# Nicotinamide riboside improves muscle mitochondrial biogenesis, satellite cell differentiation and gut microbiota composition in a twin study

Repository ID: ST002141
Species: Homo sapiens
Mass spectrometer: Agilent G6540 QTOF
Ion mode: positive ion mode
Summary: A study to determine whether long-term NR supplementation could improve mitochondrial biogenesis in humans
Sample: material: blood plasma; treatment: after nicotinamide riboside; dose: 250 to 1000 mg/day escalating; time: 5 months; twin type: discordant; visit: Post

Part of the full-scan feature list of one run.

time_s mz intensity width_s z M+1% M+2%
644 148.110 4.8e2 4 - - -
645 256.175 7.2e2 33 - - -
645 199.130 4.4e2 5 - - -
646 536.574 4.4e2 5 - - -
647 336.319 9.3e2 6 - - -
647 605.384 5.5e2 6 - - -
648 924.017 4.1e2 11 - - -
648 172.956 8.6e2 10 - - -
648 684.604 4.0e2 10 - - -
650 820.735 5.3e2 10 - - -
650 133.083 4.4e2 7 - - -
651 924.007 4.7e2 6 - - -
651 768.701 4.5e2 4 - - -
651 351.327 3.9e2 5 - - -
651 700.626 7.9e2 9 1 53 -
651 256.263 4.4e2 6 - - -
652 683.601 6.4e2 7 - - -
652 822.754 5.5e2 9 - - -
653 223.988 6.1e2 7 - - -
653 200.165 4.2e2 18 - - -
653 547.398 3.9e2 7 - - -
654 848.765 4.0e2 6 - - -
654 862.783 3.8e2 5 - - -
654 876.803 6.2e2 7 - - -
654 796.741 4.7e2 8 - - -
654 245.193 3.9e2 7 - - -
655 137.070 1.0e3 7 - - -
655 152.101 4.5e2 6 - - -
656 325.202 7.6e2 5 - - -
656 234.098 5.1e2 10 - - -
657 300.202 4.5e2 5 - - -
658 309.296 4.6e2 6 - - -
658 208.169 5.1e2 11 - - -
658 746.559 4.2e2 7 - - -
658 484.405 3.7e2 7 - - -
659 337.326 5.3e2 11 - - -
659 277.199 5.7e2 7 - - -
659 110.059 4.7e2 9 - - -
659 322.273 3.9e2 6 - - -
660 256.228 5.4e2 27 - - -
661 605.388 1.4e3 19 - - -
661 659.513 8.5e2 5 - - -
661 334.309 7.1e2 10 - - -
661 341.132 5.2e2 19 - - -
661 547.403 5.0e2 10 - - -
661 333.300 7.6e2 12 - - -
661 676.679 6.4e2 28 - - -
661 703.538 4.4e2 27 - - -
662 239.148 9.9e2 10 - - -
662 351.331 7.4e2 16 - - -
662 272.226 3.9e2 11 - - -
662 111.055 6.7e2 7 - - -
662 218.078 6.0e2 12 - - -
662 224.127 5.9e2 9 - - -
663 138.100 4.4e2 6 - - -
664 243.207 1.0e3 7 - - -
664 334.306 8.2e2 6 - - -
664 364.309 6.6e2 5 - - -
664 206.190 4.8e2 17 - - -
664 367.376 4.2e2 35 - - -
664 235.132 4.1e2 9 - - -
665 251.186 7.2e2 9 - - -
665 924.017 5.7e2 23 - - -
665 224.131 4.8e2 4 - - -
665 606.389 4.3e2 10 - - -
665 147.056 4.1e2 17 - - -
666 601.470 6.0e2 13 - - -
666 107.071 5.5e2 5 - - -
666 125.070 4.0e2 11 - - -
667 615.485 9.7e2 9 - - -
667 245.194 6.4e2 8 - - -
667 392.289 5.1e2 6 - - -
667 152.099 4.1e2 4 - - -
667 347.316 6.1e2 24 - - -
667 240.197 5.6e2 7 - - -
667 711.210 4.7e2 45 - - -
667 585.478 4.4e2 15 - - -
667 295.226 4.0e2 7 - - -
668 363.313 7.1e2 7 - - -
669 381.341 8.4e2 6 - - -
669 410.344 4.7e2 15 - - -
669 277.201 9.1e2 3 - - -
669 124.039 7.1e2 7 - - -
669 422.348 6.0e2 7 - - -
669 123.055 5.9e2 6 - - -
669 454.377 4.8e2 10 - - -
669 169.086 4.5e2 18 - - -
669 152.102 3.8e2 3 - - -
670 364.309 6.8e2 7 - - -
670 396.359 4.6e2 11 - - -
670 150.126 8.0e2 11 - - -
670 365.345 6.6e2 25 - - -
670 300.224 5.6e2 5 - - -
670 172.170 4.7e2 21 - - -
670 268.227 4.7e2 7 - - -
670 240.192 3.8e2 4 - - -
671 440.382 6.0e2 7 - - -
671 223.989 5.6e2 5 - - -
671 313.329 5.2e2 20 - - -
671 226.123 4.2e2 18 - - -
671 116.070 3.9e2 8 - - -
672 123.095 1.4e3 8 - - -
672 429.340 7.6e2 4 - - -
672 410.349 4.6e2 13 - - -
672 228.233 4.0e2 10 - - -
672 557.444 8.2e2 49 - - -
672 325.200 6.5e2 14 - - -
672 213.147 6.5e2 6 - - -
672 300.290 4.7e2 9 - - -
672 585.472 4.5e2 6 - - -
672 255.204 4.2e2 6 - - -
672 456.347 4.0e2 11 - - -
673 702.536 6.9e2 15 - - -
673 211.173 4.2e2 8 - - -
673 645.493 5.6e2 10 - - -
673 223.218 4.9e2 11 - - -
673 406.200 4.2e2 15 - - -
673 181.169 3.9e2 8 - - -
674 137.116 7.2e2 10 - - -
674 256.175 6.1e2 4 - - -
674 164.143 4.9e2 13 - - -
674 392.293 4.5e2 6 - - -
674 169.089 4.4e2 3 - - -
674 157.135 4.3e2 4 - - -
675 601.472 6.6e2 16 - - -
675 364.304 4.7e2 5 - - -
675 138.103 4.2e2 12 - - -
675 645.501 3.9e2 19 - - -
675 237.170 3.8e2 6 - - -
675 193.144 7.9e2 10 - - -
675 234.097 6.9e2 17 - - -
675 422.344 5.9e2 4 - - -
675 528.407 4.7e2 6 - - -
675 394.314 4.2e2 8 - - -
676 272.256 5.7e2 13 - - -
676 211.086 4.0e2 3 - - -
676 251.156 7.3e2 20 - - -
676 283.176 6.9e2 6 - - -
676 251.183 6.9e2 7 - - -
676 216.194 6.3e2 9 - - -
676 352.321 6.3e2 10 - - -
676 392.286 5.0e2 5 - - -
676 408.330 4.8e2 6 - - -
676 133.079 4.5e2 4 - - -
677 234.222 1.0e3 4 - - -
677 262.251 8.2e2 7 - - -
677 372.347 7.0e2 25 - - -
677 665.460 6.4e2 24 - - -
677 344.231 5.5e2 10 - - -
677 224.128 5.3e2 7 - - -
677 172.132 4.9e2 12 - - -
677 288.255 4.2e2 5 - - -
678 428.337 1.6e3 56 - - -
678 280.238 4.4e2 7 - - -
678 396.355 4.3e2 4 - - -
680 209.166 5.3e2 12 - - -
680 454.374 5.1e2 7 - - -
680 760.581 5.1e2 18 - - -
680 382.337 4.7e2 4 - - -
680 758.570 7.3e2 24 - - -
680 111.091 5.5e2 4 - - -
680 300.202 5.2e2 10 - - -
681 462.319 6.4e2 10 - - -
681 110.059 5.2e2 7 - - -
681 440.384 5.2e2 6 - - -
681 528.430 5.0e2 10 - - -
681 255.208 4.8e2 10 - - -
681 185.166 4.6e2 5 - - -
681 199.181 4.3e2 24 - - -
681 227.174 1.8e3 30 - - -
681 223.151 4.7e2 4 - - -
681 542.427 4.3e2 22 - - -
681 149.023 4.1e2 20 - - -
682 227.170 1.6e3 5 - - -
682 211.170 4.8e2 8 - - -
682 782.568 3.9e2 28 - - -
683 615.488 7.5e2 17 - - -
683 319.286 6.6e2 21 - - -
683 429.339 5.6e2 18 - - -
683 394.313 4.6e2 4 - - -
683 379.324 3.8e2 9 - - -
684 334.307 9.3e2 11 - - -
684 688.520 7.1e2 7 - - -
684 266.221 6.1e2 6 - - -
684 172.098 5.0e2 7 - - -
684 239.082 1.3e3 4 - - -
684 178.159 6.2e2 15 - - -
684 121.088 5.9e2 8 - - -
684 566.569 5.8e2 23 - - -
684 283.281 5.2e2 7 - - -
684 392.340 4.9e2 9 - - -
684 437.367 4.4e2 5 - - -
684 326.206 4.0e2 4 - - -
684 183.103 3.9e2 13 - - -
685 228.231 4.8e2 7 - - -
685 572.457 4.2e2 10 - - -
686 277.199 8.0e2 20 - - -
686 659.513 7.8e2 40 - - -
686 392.288 6.4e2 10 - - -
686 344.229 6.0e2 3 - - -
